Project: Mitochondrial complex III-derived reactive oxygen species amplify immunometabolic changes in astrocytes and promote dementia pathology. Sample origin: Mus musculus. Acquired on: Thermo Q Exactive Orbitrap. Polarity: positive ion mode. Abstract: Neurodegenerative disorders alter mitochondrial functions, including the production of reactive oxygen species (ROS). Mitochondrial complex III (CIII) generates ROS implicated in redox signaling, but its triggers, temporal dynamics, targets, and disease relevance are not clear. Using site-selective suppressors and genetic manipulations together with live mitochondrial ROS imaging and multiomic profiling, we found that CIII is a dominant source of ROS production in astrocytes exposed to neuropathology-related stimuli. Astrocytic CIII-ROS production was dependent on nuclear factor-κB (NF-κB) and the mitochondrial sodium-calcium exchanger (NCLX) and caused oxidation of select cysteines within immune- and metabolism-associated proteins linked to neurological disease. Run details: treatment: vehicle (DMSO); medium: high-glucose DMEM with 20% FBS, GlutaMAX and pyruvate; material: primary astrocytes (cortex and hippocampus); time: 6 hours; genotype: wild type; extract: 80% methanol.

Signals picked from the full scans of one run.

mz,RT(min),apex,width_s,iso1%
125.025,8.89,1.5e5,150,-
388.057,8.89,1.3e5,26,-
167.058,8.89,4.4e4,24,-
270.202,8.91,2.3e5,7,-
182.072,8.91,1.6e5,7,-
245.180,8.91,1.6e5,5,-
526.124,8.91,1.1e5,17,-
529.101,8.91,8.2e4,18,-
649.154,8.91,7.9e4,15,-
265.065,8.91,7.4e4,21,-
125.027,8.91,6.7e4,33,-
486.138,8.91,6.4e4,10,-
527.127,8.91,6.4e4,12,-
328.082,8.91,5.8e4,22,-
306.085,8.91,5.0e4,17,-
487.062,8.91,4.9e4,15,-
325.073,8.91,4.5e4,22,-
124.020,8.91,4.0e4,15,-
243.183,8.93,4.2e5,6,-
181.028,8.93,2.4e5,163,-
142.035,8.93,2.3e5,173,-
221.185,8.93,2.2e5,7,-
207.206,8.93,2.0e5,7,-
445.145,8.93,1.2e5,13,-
528.104,8.93,9.8e4,16,-
114.558,8.93,9.5e4,21,-
390.036,8.93,9.5e4,26,-
564.176,8.93,8.1e4,12,-
116.107,8.93,8.0e4,12,-
588.169,8.93,7.6e4,6,-
89.060,8.93,6.2e4,192,-
486.093,8.93,6.1e4,16,-
407.077,8.93,5.8e4,15,-
610.113,8.93,4.7e4,15,-
465.093,8.93,4.5e4,12,-
96.064,8.93,3.7e4,7,-
261.144,8.95,3.9e5,20,14
264.071,8.95,2.6e5,17,-
186.043,8.95,1.4e5,71,-
395.097,8.95,1.3e5,11,44
147.117,8.95,8.6e4,22,-
507.130,8.95,7.8e4,13,-
608.114,8.95,6.3e4,18,-
394.592,8.95,6.2e4,6,-
116.143,8.95,6.1e4,114,-
528.122,8.95,5.5e4,10,-
530.102,8.95,5.2e4,21,-
482.090,8.95,4.9e4,15,-
344.093,8.95,4.5e4,11,-
609.116,8.95,4.3e4,13,-
111.044,8.95,4.3e4,20,-
169.079,8.95,4.0e4,20,-
565.187,8.97,3.6e5,12,37
147.044,8.97,3.4e5,17,14
148.114,8.97,3.3e5,29,-
137.079,8.97,2.7e5,16,-
286.053,8.97,1.7e5,22,12
118.065,8.97,1.7e5,17,-
647.177,8.97,1.6e5,11,51
386.077,8.97,8.9e4,22,-
548.108,8.97,8.5e4,19,-
266.035,8.97,7.9e4,26,-
383.103,8.97,6.9e4,16,-
487.139,8.97,5.7e4,5,-
95.044,8.97,5.7e4,5,-
729.164,8.97,5.0e4,10,-
391.101,8.97,4.9e4,16,-
138.055,8.97,4.6e4,89,-
94.546,8.97,3.4e4,24,-
119.049,8.99,3.9e5,16,-
265.058,8.99,3.5e5,22,11
304.087,8.99,3.0e5,23,-
217.154,8.99,2.6e5,17,-
327.079,8.99,2.4e5,24,-
94.045,8.99,2.0e5,202,-
466.116,8.99,1.4e5,17,-
587.169,8.99,1.1e5,15,-
444.134,8.99,9.9e4,8,-
260.073,8.99,7.3e4,16,-
396.097,8.99,7.0e4,8,64
650.156,8.99,7.0e4,11,40
484.114,8.99,6.9e4,15,-
164.070,8.99,6.8e4,21,-
549.062,8.99,5.7e4,21,-
426.150,8.99,5.5e4,12,-
308.046,8.99,5.2e4,15,-
286.103,8.99,5.0e4,15,-
389.058,8.99,4.7e4,10,-
143.018,8.99,4.6e4,19,-
278.035,8.99,4.6e4,11,-
164.143,8.99,4.0e4,84,-
266.068,8.99,3.9e4,8,-
126.021,9.01,1.8e5,175,-
223.107,9.01,1.7e5,17,-
226.044,9.01,1.3e5,18,-
183.078,9.01,1.1e5,17,-
406.095,9.01,1.0e5,18,-
206.102,9.01,9.5e4,11,-
509.109,9.01,5.6e4,10,-
121.065,9.01,5.3e4,18,-
768.229,9.01,5.2e4,8,64
326.056,9.01,5.2e4,12,-
530.083,9.01,4.9e4,16,-
469.091,9.01,4.6e4,10,-
446.147,9.01,4.3e4,11,-
182.095,9.01,3.9e4,11,-
123.079,9.01,3.9e4,15,-
112.050,9.01,3.9e4,45,-
285.042,9.03,3.5e5,29,20
264.062,9.03,3.3e5,23,-
144.048,9.03,2.2e5,28,-
173.092,9.03,1.8e5,11,-
267.127,9.03,9.1e4,21,-
324.092,9.03,5.9e4,18,-
307.025,9.03,4.7e4,9,-
241.049,9.03,4.0e4,22,-
325.132,9.03,4.0e4,23,-
137.059,9.03,4.0e4,16,-
277.051,9.03,4.0e4,27,-
244.079,9.03,3.8e4,6,-
284.046,9.03,3.6e4,21,-
136.112,9.03,3.4e4,48,-
228.097,9.05,2.7e5,10,-
184.062,9.05,1.3e5,45,-
266.120,9.05,1.0e5,20,-
123.040,9.05,9.0e4,123,-
244.094,9.05,6.8e4,10,-
227.076,9.05,6.3e4,66,-
301.016,9.05,5.8e4,11,-
144.032,9.05,5.0e4,36,-
80.049,9.05,4.6e4,45,-
146.019,9.05,4.3e4,36,-
428.065,9.05,3.9e4,7,-
427.054,9.07,1.5e5,28,-
206.087,9.07,6.2e4,18,-
161.092,9.07,6.1e4,12,-
450.057,9.07,5.3e4,26,-
137.071,9.07,5.1e4,147,-
219.026,9.07,4.5e4,12,-
161.117,9.07,3.8e4,71,-
407.051,9.07,3.6e4,14,-
225.083,9.07,3.5e4,33,-
82.997,9.09,8.1e4,42,-
357.212,9.09,7.9e4,20,-
156.102,9.09,7.1e4,15,-
385.043,9.09,4.1e4,27,-
177.087,9.11,8.7e4,12,-
183.028,9.11,4.0e4,30,-
118.081,9.13,4.4e4,18,-
428.054,9.13,4.2e4,11,-
244.129,9.13,4.0e4,11,-
445.052,9.13,3.8e4,14,-
324.026,9.15,3.9e4,26,-
84.057,9.15,3.7e4,18,-
152.037,9.15,3.6e4,11,-
361.083,9.17,8.3e4,14,-
307.030,9.17,5.0e4,14,-
312.022,9.17,4.2e4,29,-
350.018,9.19,8.0e4,30,-
313.000,9.19,6.7e4,33,-
432.008,9.19,6.0e4,26,-
181.031,9.19,5.6e4,23,-
308.025,9.19,4.5e4,38,-
224.112,9.19,3.6e4,16,-
281.031,9.19,3.6e4,24,-
347.005,9.19,3.4e4,26,-
206.067,9.21,5.7e4,30,-
204.123,9.21,5.3e4,42,-
308.007,9.21,5.0e4,24,-
171.090,9.21,3.8e4,13,-
176.139,9.23,3.3e5,39,8
210.100,9.23,1.7e5,42,-
157.061,9.23,1.3e5,14,-
230.140,9.23,5.2e4,50,-
264.018,9.23,5.1e4,29,-
248.169,9.23,5.0e4,39,-
149.071,9.23,3.6e4,44,-
202.107,9.23,3.4e4,46,-
227.087,9.26,7.0e4,29,-
87.044,9.26,5.0e4,15,-
100.112,9.26,4.8e4,35,-
119.083,9.26,4.4e4,23,-
203.102,9.26,4.3e4,13,-
129.102,9.26,3.5e4,39,-
126.066,9.26,3.4e4,46,-
132.065,9.28,1.8e5,15,-
197.089,9.28,1.0e5,11,-
304.050,9.28,9.4e4,18,-
269.010,9.28,5.2e4,30,-
247.078,9.28,4.1e4,13,-
157.097,9.28,3.4e4,36,-
147.076,9.30,1.1e5,13,-
150.058,9.30,7.7e4,46,-
263.023,9.30,5.9e4,16,-
112.076,9.30,4.9e4,33,-
241.041,9.30,4.8e4,18,-
194.048,9.30,4.8e4,13,-
249.069,9.30,4.6e4,16,-
282.068,9.32,2.7e5,19,18
347.067,9.32,6.1e4,18,-
471.104,9.32,4.6e4,10,-
309.041,9.34,1.9e5,36,-
363.099,9.34,1.7e5,13,20
387.134,9.34,1.4e5,11,21
385.081,9.34,8.2e4,13,-
369.049,9.34,7.5e4,18,37
351.026,9.34,6.4e4,18,-
349.046,9.34,5.8e4,16,-
328.072,9.34,5.6e4,20,-
493.073,9.34,5.1e4,11,50
409.103,9.34,4.5e4,10,-
221.042,9.34,4.0e4,10,-
384.149,9.34,3.4e4,23,-
165.058,9.36,1.1e5,39,-
369.061,9.36,7.3e4,16,-
429.070,9.36,7.3e4,16,-
303.032,9.36,4.9e4,18,-
206.087,9.36,4.7e4,18,-
203.015,9.36,4.6e4,18,-
165.062,9.36,4.1e4,38,-
385.068,9.36,3.6e4,10,-
127.050,9.38,2.5e5,11,-
284.065,9.38,4.8e4,18,-
117.066,9.38,4.5e4,33,-
345.026,9.38,4.4e4,20,-
284.135,9.38,4.1e4,10,-
330.051,9.38,4.0e4,18,-
241.129,9.38,3.9e4,11,-
189.087,9.38,3.4e4,14,-
218.113,9.40,9.8e4,18,-
155.081,9.40,4.5e4,36,-
330.973,9.42,4.5e4,25,-
389.015,9.45,5.0e4,34,-
247.004,9.47,3.2e5,34,14
329.006,9.47,8.4e4,35,-
457.111,9.47,4.8e4,14,-
263.028,9.47,3.9e4,39,-
227.018,9.47,3.8e4,40,-
134.117,9.47,3.7e4,19,-
262.977,9.49,4.0e4,31,-
118.083,9.49,3.9e4,13,-
203.183,9.49,3.4e4,41,-
243.983,9.51,4.0e4,34,-
288.030,9.51,3.6e4,31,-
276.144,9.53,1.1e5,11,-
159.076,9.53,8.8e4,28,-
128.953,9.53,7.2e4,30,-
307.012,9.53,5.8e4,14,-
131.081,9.53,3.6e4,38,-
427.054,9.55,1.0e5,11,37
88.076,9.55,7.7e4,52,-
90.091,9.55,5.1e4,42,-
169.133,9.55,4.3e4,43,-
129.066,9.57,1.2e5,14,-
367.033,9.57,7.5e4,11,-
450.057,9.57,6.8e4,14,-
165.001,9.57,5.5e4,17,-
183.043,9.57,4.8e4,11,-
392.033,9.57,4.2e4,9,-
260.171,9.57,4.0e4,14,-
206.088,9.57,3.8e4,10,-
786.163,9.57,3.7e4,14,-
247.140,9.59,3.1e5,14,10
225.021,9.59,1.8e5,21,-
116.107,9.59,7.4e4,27,-
174.087,9.59,6.0e4,14,-
345.051,9.59,4.7e4,10,-
145.097,9.59,4.6e4,35,-
111.079,9.59,3.9e4,45,-
188.092,9.59,3.5e4,36,-
368.086,9.59,3.5e4,5,-
148.097,9.61,4.2e5,37,7
103.086,9.61,2.8e5,48,-
266.035,9.61,1.5e5,14,-
301.016,9.61,1.3e5,15,-
273.107,9.61,9.6e4,17,-
328.036,9.61,6.8e4,14,-
407.052,9.61,5.2e4,12,-
118.082,9.61,5.1e4,26,-
448.078,9.61,3.5e4,12,-
388.057,9.63,1.6e5,14,37
233.063,9.63,1.5e5,16,-
390.036,9.63,1.3e5,14,35
326.056,9.63,1.1e5,12,-
322.999,9.63,6.2e4,10,-
282.040,9.63,6.0e4,11,-
465.093,9.63,5.1e4,7,-
487.061,9.63,5.1e4,10,-
261.121,9.63,4.9e4,10,-
468.073,9.63,4.8e4,6,-
327.058,9.63,4.3e4,12,-
409.031,9.63,4.0e4,14,-
205.037,9.63,3.7e4,5,-
323.082,9.65,2.4e5,15,24
307.025,9.65,2.1e5,12,-
190.107,9.65,1.9e5,23,-
304.056,9.65,1.9e5,7,43
443.124,9.65,1.7e5,13,-
244.066,9.65,1.6e5,16,-
394.087,9.65,1.3e5,9,52
188.035,9.65,1.2e5,10,-
198.089,9.65,1.0e5,10,-
405.072,9.65,9.6e4,10,43
383.115,9.65,9.5e4,9,-
481.080,9.65,8.9e4,10,-
467.072,9.65,8.9e4,9,-
342.043,9.65,8.3e4,12,-
386.078,9.65,8.1e4,12,-
89.107,9.65,7.4e4,44,-
342.059,9.65,6.1e4,7,-
353.044,9.65,5.9e4,5,-
335.056,9.65,5.9e4,6,-
209.052,9.65,5.9e4,39,-
231.145,9.65,5.1e4,15,-
101.060,9.65,4.4e4,10,-
150.112,9.65,4.2e4,34,-
401.214,9.65,4.0e4,7,-
529.074,9.65,3.6e4,7,-
125.107,9.65,3.4e4,45,-
160.097,9.65,3.4e4,30,-
383.103,9.67,3.4e5,12,22
203.040,9.67,3.1e5,13,-
406.131,9.67,2.5e5,12,15
390.105,9.67,1.7e5,7,-
223.553,9.67,1.4e5,9,41
294.070,9.67,1.3e5,10,-
216.066,9.67,1.3e5,10,-
280.043,9.67,1.2e5,11,-
282.086,9.67,1.2e5,5,53
212.568,9.67,1.0e5,6,-
239.139,9.67,9.3e4,48,-
219.026,9.67,9.0e4,9,-
233.082,9.67,8.3e4,7,-
143.018,9.67,7.8e4,12,-
393.297,9.67,7.6e4,27,-
395.087,9.67,7.1e4,6,-
166.107,9.67,6.2e4,26,-
171.076,9.67,5.5e4,12,-
419.079,9.67,5.2e4,7,-
224.552,9.67,4.2e4,5,-
250.050,9.69,3.4e5,8,-
276.191,9.69,3.3e5,11,14
335.094,9.69,2.0e5,8,-
147.113,9.69,1.1e5,17,-
305.054,9.69,6.5e4,7,-
316.055,9.69,5.5e4,6,-
214.091,9.69,4.9e4,39,-
178.109,9.69,4.7e4,48,-
195.122,9.69,4.7e4,39,-
758.568,9.69,4.4e4,46,-
746.567,9.69,4.2e4,11,-
207.124,9.69,3.6e4,39,-
262.072,9.71,3.4e5,8,35
241.559,9.71,3.2e5,11,-
175.119,9.71,2.6e5,13,-
343.075,9.71,2.1e5,11,25
124.999,9.71,1.9e5,4,-
242.060,9.71,1.6e5,8,-
342.576,9.71,1.4e5,6,-
286.139,9.71,1.2e5,10,-
332.590,9.71,1.2e5,10,-
147.022,9.71,1.1e5,12,-
194.552,9.71,9.2e4,11,-
158.165,9.71,7.4e4,42,-
237.196,9.71,6.3e4,50,-
354.128,9.71,6.1e4,5,-
280.580,9.73,4.0e5,12,-
331.591,9.73,3.7e5,10,42
231.573,9.73,1.9e5,11,-
213.098,9.73,1.9e5,14,-
648.203,9.73,1.9e5,5,-
219.134,9.73,1.6e5,10,-
301.093,9.73,1.3e5,6,-
542.133,9.73,1.3e5,8,-
381.095,9.73,1.2e5,7,64
222.565,9.73,1.2e5,8,-
242.558,9.73,1.2e5,8,-
467.144,9.73,1.1e5,6,-
783.569,9.73,1.1e5,14,-
205.118,9.73,1.1e5,9,-
371.111,9.73,1.1e5,7,-
290.547,9.73,8.7e4,7,-
102.091,9.73,7.1e4,46,-
332.146,9.73,7.0e4,10,-
787.602,9.73,6.9e4,13,-
351.085,9.73,6.7e4,7,-
218.186,9.73,5.1e4,8,-
440.134,9.75,3.0e5,6,43
70.021,9.75,2.4e5,21,-
251.088,9.75,2.3e5,12,-
329.067,9.75,2.3e5,7,-
280.745,9.75,2.1e5,11,-
600.177,9.75,2.1e5,11,-
496.118,9.75,1.4e5,8,-
401.639,9.75,1.3e5,5,-
502.660,9.75,1.2e5,5,-
361.086,9.75,1.0e5,14,-
378.056,9.75,9.7e4,6,-
764.426,9.75,8.5e4,6,-
449.625,9.75,8.2e4,9,-
